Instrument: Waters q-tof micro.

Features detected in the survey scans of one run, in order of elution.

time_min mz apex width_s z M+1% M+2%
7.63 261.258 4.1e3 3 1 19 -
7.63 207.211 3.2e3 3 1 17 -
7.63 607.485 3.2e3 3 - - -
7.63 107.086 2.9e3 3 - - -
7.63 231.211 2.1e3 3 1 18 -
7.63 105.070 1.7e3 2 - - -
7.63 159.116 1.7e3 2 - - -
7.63 908.774 1.6e3 2 - - -
7.63 93.070 1.4e3 2 - - -
7.63 592.515 9.4e3 3 1 20 -
7.63 97.101 3.0e3 3 - - -
7.63 111.117 2.9e3 4 - - -
7.63 235.242 2.7e3 2 - - -
7.63 301.289 2.2e3 3 1 25 -
7.63 187.148 1.8e3 3 - - -
7.63 218.199 1.7e3 3 - - -
7.63 569.527 1.6e3 2 - - -
7.63 241.194 1.4e3 2 - - -
7.64 221.227 2.3e3 3 - - -
7.64 248.246 1.8e3 3 - - -
7.65 975.808 2.0e3 1 - - -
7.65 697.583 1.5e3 1 - - -
7.65 719.573 1.0e4 2 1 56 17
7.66 735.546 2.7e3 2 1 45 21
7.66 930.787 8.5e3 3 1 54 25
7.67 663.455 9.8e3 17 - - -
7.67 946.779 1.7e3 3 1 76 -
7.68 664.458 4.9e3 11 1 32 -
7.68 911.786 2.4e3 2 - - -
7.69 998.820 2.9e3 3 1 64 -
7.69 576.506 3.2e3 2 - - -
7.69 1034.856 2.3e3 3 - - -
7.70 914.787 1.6e3 2 - - -
7.71 936.794 2.1e3 1 - - -
7.71 575.505 7.7e3 8 1 39 -
7.71 835.752 7.3e3 3 1 65 22
7.71 603.536 5.4e3 6 1 42 -
7.71 1035.858 2.0e3 2 1 24 -
7.71 549.491 1.8e3 4 - - -
7.71 1112.901 1.8e3 3 - - -
7.71 1024.873 1.4e3 2 - - -
7.71 815.653 6.3e3 3 1 53 22
7.71 577.519 4.3e3 5 1 35 -
7.71 601.518 2.8e3 6 - - -
7.71 850.780 2.7e3 1 - - -
7.72 823.752 4.3e3 5 - - -
7.72 972.808 3.8e3 3 1 69 -
7.72 1113.904 1.7e3 2 1 30 -
7.72 326.377 1.4e3 5 - - -
7.72 773.665 1.1e4 2 1 50 15
7.72 1000.833 7.6e3 3 1 82 41
7.73 875.784 5.8e3 12 1 36 -
7.73 858.757 3.1e3 6 1 62 41
7.73 810.734 1.7e3 3 - - -
7.73 243.211 1.4e3 3 - - -
7.73 789.637 3.4e3 2 1 54 -
7.73 901.804 3.4e3 2 - - -
7.73 809.742 3.2e3 2 - - -
7.73 1086.886 2.0e3 4 1 78 -
7.73 960.813 1.5e3 3 - - -
7.73 887.783 9.4e3 6 1 63 24
7.73 1005.788 2.0e3 3 1 69 25
7.73 591.513 1.7e3 1 - - -
7.74 867.686 9.0e3 6 1 60 30
7.74 842.673 4.5e3 6 1 43 -
7.74 936.804 4.1e3 8 - - -
7.74 1015.846 2.1e3 9 - - -
7.74 915.806 1.5e3 2 - - -
7.74 970.822 1.1e4 3 1 62 -
7.74 996.838 7.5e3 4 1 70 29
7.74 849.770 6.3e3 7 1 24 -
7.74 961.799 1.5e3 2 - - -
7.74 863.780 1.5e3 4 - - -
7.75 910.788 7.2e3 5 1 68 34
7.75 979.776 5.5e3 4 1 71 -
7.75 1084.871 1.7e3 2 1 79 -
7.75 962.826 1.7e3 2 - - -
7.75 841.669 7.5e3 6 - - -
7.75 915.744 2.3e3 2 - - -
7.75 1027.848 1.7e3 6 1 67 -
7.75 383.365 1.6e3 2 - - -
7.75 801.690 1.5e3 1 - - -
7.75 669.559 1.4e3 4 - - -
7.75 997.839 4.9e3 4 - - -
7.75 604.543 2.1e3 2 - - -
7.75 1084.861 1.4e3 2 - - -
7.75 996.744 1.4e3 2 - - -
7.76 1060.869 1.9e3 2 1 81 -
7.76 722.513 1.8e3 1 - - -
7.76 577.533 1.6e3 3 - - -
7.76 928.827 1.5e3 1 - - -
7.76 989.831 6.6e3 3 1 68 -
7.76 876.805 1.5e3 2 - - -
7.76 969.733 7.9e3 4 1 64 -
7.76 914.802 6.6e3 9 - - -
7.76 989.826 6.3e3 4 1 71 -
7.76 884.771 4.8e3 8 1 68 -
7.76 995.747 2.7e3 8 - - -
7.76 1026.849 2.5e3 5 - - -
7.76 941.828 2.0e3 3 - - -
7.76 916.749 1.9e3 4 - - -
7.78 893.701 9.1e3 9 1 63 -
7.78 969.843 1.8e3 3 - - -
7.78 915.732 1.5e3 3 - - -
7.78 963.815 1.1e4 3 1 73 -
7.78 876.786 2.2e3 3 - - -
7.78 978.840 2.1e3 2 - - -
7.78 962.813 1.9e3 4 - - -
7.78 915.819 1.4e3 2 - - -
7.79 927.830 3.1e3 3 - - -
7.79 943.828 2.8e3 3 - - -
7.79 968.861 1.6e3 2 - - -
7.79 917.702 5.3e3 3 1 61 -
7.79 941.762 1.6e3 3 - - -
7.79 937.801 6.2e3 4 1 58 -
7.80 901.728 9.7e3 3 1 63 -
7.80 942.825 6.4e3 3 - - -
7.80 1005.791 2.0e3 5 - - -
7.80 968.823 1.6e3 1 - - -
7.80 722.507 1.5e3 2 - - -
7.80 752.714 1.8e3 3 - - -
7.80 823.750 1.7e3 3 1 31 -
7.81 575.516 2.6e3 1 - - -
7.81 944.814 2.3e3 4 - - -
7.81 753.714 1.4e3 3 - - -
7.81 721.589 9.9e3 2 1 60 13
7.81 813.688 2.1e3 3 - - -
7.81 744.672 1.4e3 2 - - -
7.81 737.563 5.0e3 2 1 42 -
7.81 721.502 2.8e3 6 - - -
7.81 757.665 2.2e3 2 1 44 -
7.81 787.683 1.7e3 1 - - -
7.82 697.581 1.6e3 3 - - -
7.82 453.432 3.1e3 2 1 26 -
7.82 731.652 2.2e3 3 1 48 -
7.82 712.547 2.2e3 3 - - -
7.82 1012.847 1.9e3 1 - - -
7.82 957.767 1.6e3 1 1 60 -
7.82 1015.837 1.4e3 5 - - -
7.82 921.719 3.0e3 4 - - -
7.82 712.556 2.1e3 2 - - -
7.83 695.575 1.1e4 2 1 49 -
7.83 1037.873 7.4e3 5 1 28 -
7.83 855.687 3.2e3 4 - - -
7.84 790.561 2.2e3 10 - - -
7.84 839.711 5.6e3 4 1 52 21
7.84 711.549 4.3e3 2 - - -
7.84 575.505 3.6e3 6 - - -
7.84 895.704 2.8e3 4 - - -
7.84 722.511 1.5e3 10 - - -
7.84 967.826 2.4e3 1 - - -
7.85 981.780 2.1e3 2 - - -
7.85 829.665 2.0e3 4 - - -
7.85 856.689 1.8e3 5 - - -
7.85 980.861 1.6e3 2 - - -
7.85 813.695 3.8e3 3 1 72 -
7.85 921.726 2.9e3 1 - - -
7.85 882.706 1.7e3 2 - - -
7.85 991.844 7.8e3 8 1 67 -
7.85 1060.872 4.6e3 2 1 59 65
7.85 957.780 3.5e3 8 - - -
7.85 915.811 2.2e3 3 - - -
7.86 916.813 3.0e3 3 1 42 -
7.86 971.747 1.1e4 7 1 61 30
7.86 1036.869 9.6e3 6 - - -
7.86 888.792 5.1e3 6 - - -
7.86 1038.873 2.5e3 5 - - -
7.86 879.734 2.4e3 2 - - -
7.86 908.708 1.4e3 3 - - -
7.86 865.727 4.4e3 6 1 61 -
7.86 1063.893 2.4e3 3 - - -
7.86 1005.791 1.5e3 2 - - -
7.87 782.723 5.5e3 3 1 63 -
7.87 881.703 3.3e3 3 - - -
7.87 962.820 2.7e3 7 - - -
7.87 880.761 2.2e3 2 - - -
7.87 1005.810 1.7e3 2 - - -
7.87 908.738 1.7e3 2 - - -
7.87 708.509 1.6e3 14 - - -
7.87 742.649 6.3e3 3 1 64 15
7.87 932.766 2.2e3 3 - - -
7.87 993.852 2.0e3 3 - - -
7.87 911.805 1.5e3 2 - - -
7.87 868.690 2.5e3 4 1 55 -
7.87 958.796 1.9e3 2 - - -
7.88 1032.836 3.9e3 3 1 80 -
7.88 948.790 3.0e3 2 - - -
7.88 956.779 9.9e3 8 - - -
7.88 1006.818 6.9e3 3 1 50 -
7.88 577.517 2.6e3 6 - - -
7.89 981.789 5.5e3 7 1 70 36
7.89 822.761 2.1e3 1 - - -
7.89 997.762 4.1e3 7 1 73 -
7.89 790.558 2.0e3 11 - - -
7.89 825.692 1.9e3 2 1 59 -
7.89 933.736 1.7e3 3 - - -
7.89 863.763 1.5e3 3 - - -
7.90 820.738 6.1e3 2 - - -
7.90 960.808 1.5e3 2 - - -
7.90 822.741 1.8e3 2 - - -
